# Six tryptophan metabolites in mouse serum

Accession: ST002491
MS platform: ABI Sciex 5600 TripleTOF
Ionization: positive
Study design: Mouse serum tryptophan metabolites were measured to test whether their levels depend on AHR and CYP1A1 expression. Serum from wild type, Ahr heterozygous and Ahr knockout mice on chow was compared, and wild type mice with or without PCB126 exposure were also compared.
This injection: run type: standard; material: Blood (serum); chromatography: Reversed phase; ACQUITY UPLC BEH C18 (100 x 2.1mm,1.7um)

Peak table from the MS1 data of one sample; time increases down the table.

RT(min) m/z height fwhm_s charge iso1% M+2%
0.87 84.960 5.9e3 10 - - -
1.35 63.998 9.2e3 14 - - -
1.39 101.003 2.2e3 17 1 5 9
1.43 79.021 3.3e4 12 1 10 15
1.86 129.052 2.2e3 10 - - -
2.46 173.079 1.8e3 10 - - -
2.97 127.073 3.0e3 12 1 6 -
4.12 261.131 2.7e3 7 - - -
4.32 195.081 9.5e3 10 1 11 4
4.71 305.157 1.7e3 7 - - -
5.90 169.120 2.0e4 7 - - -
5.90 111.116 1.1e4 7 1 9 -
5.90 69.070 4.5e3 7 - - -
7.01 167.104 1.8e3 10 - - -
7.25 180.096 4.3e3 7 - - -
7.33 149.045 1.7e4 7 1 16 -
7.33 133.013 1.7e3 7 - - -
7.56 185.115 3.7e3 7 - - -
8.00 186.222 1.6e3 7 - - -
9.98 213.110 2.2e4 10 1 11 -
9.98 191.128 2.0e3 10 1 11 -
10.10 211.133 5.5e3 10 1 16 -
10.10 233.115 4.5e3 10 1 14 -
10.10 241.178 2.1e3 10 - - -
10.14 246.243 3.7e3 7 - - -
10.30 226.180 2.1e3 10 - - -
10.42 277.041 2.8e4 10 1 13 40
10.42 299.023 8.1e3 10 - - -
10.46 319.161 2.0e3 12 1 29 15
11.37 281.052 1.7e3 7 - - -
11.68 250.178 6.6e3 14 1 16 -
11.68 228.196 3.9e3 14 1 24 -
11.80 281.051 2.1e3 7 - - -
12.04 223.064 1.8e4 7 1 21 14
12.04 263.056 4.4e3 7 - - -
12.04 207.032 2.1e3 7 - - -
12.08 526.293 1.9e3 17 - - -
12.12 274.274 3.8e4 7 - - -
12.20 290.269 5.3e3 7 - - -
12.28 309.131 1.6e4 10 1 17 2
12.28 304.176 1.8e3 10 - - -
12.32 353.158 4.5e3 10 1 17 -
12.32 245.078 2.3e3 12 - - -
12.36 397.184 6.1e3 10 1 22 7
12.36 392.228 2.0e3 12 - - -
12.40 441.210 3.4e3 10 - - -
12.40 436.254 2.1e3 14 - - -
12.44 568.340 1.6e3 14 - - -
12.51 409.162 9.0e3 10 - - -
12.83 415.212 6.8e3 10 - - -
12.83 460.271 3.1e3 7 - - -
12.91 241.141 2.4e3 10 - - -
12.95 350.254 3.6e3 7 - - -
12.99 398.763 2.6e3 81 1 19 -
13.11 415.212 7.5e4 7 1 28 5
13.11 437.194 6.4e4 7 1 27 -
13.11 460.270 1.9e4 7 1 33 -
13.11 432.239 1.9e4 7 - - -
13.11 851.399 8.1e3 7 - - -
13.11 453.167 4.4e3 7 - - -
13.15 407.748 1.9e3 43 - - -
13.19 167.070 2.0e3 10 - - -
13.19 822.559 1.9e3 12 - - -
13.27 542.322 3.8e3 38 - - -
13.31 833.592 2.2e3 12 - - -
13.31 528.302 2.0e3 19 - - -
13.35 337.105 4.4e3 10 - - -
13.35 500.278 3.4e3 31 - - -
13.35 826.538 3.0e3 107 - - -
13.39 759.574 5.1e5 10 - - -
13.39 569.343 3.5e3 40 - - -
13.39 793.564 3.0e3 10 - - -
13.39 784.485 1.7e3 14 - - -
13.39 910.536 1.7e3 38 - - -
13.43 793.591 2.4e3 12 - - -
13.46 782.445 1.8e3 33 - - -
13.46 801.578 1.6e3 17 - - -
13.50 804.553 4.8e4 97 - - -
13.50 760.576 4.0e4 64 1 19 4
13.50 410.762 2.8e3 157 1 34 -
13.50 796.533 2.5e3 33 - - -
13.50 545.343 2.5e3 45 - - -
13.50 658.373 1.9e3 17 - - -
13.50 781.074 1.9e3 45 - - -
13.50 518.322 1.7e3 38 - - -
13.54 758.570 3.4e5 67 - - -
13.54 780.440 2.1e3 17 - - -
13.54 852.551 1.7e3 71 - - -
13.58 726.422 2.7e3 36 - - -
13.58 799.564 2.5e3 14 - - -
13.58 764.521 2.5e3 31 - - -
13.58 399.264 2.0e3 81 - - -
13.62 785.580 1.1e4 74 - - -
13.62 568.340 1.0e4 36 - - -
13.62 496.340 8.4e3 64 1 31 17
13.62 864.560 2.5e3 45 - - -
13.62 780.430 2.0e3 31 - - -
13.62 868.543 1.7e3 17 - - -
13.62 570.352 1.6e3 45 - - -
13.66 805.556 2.8e4 95 - - -
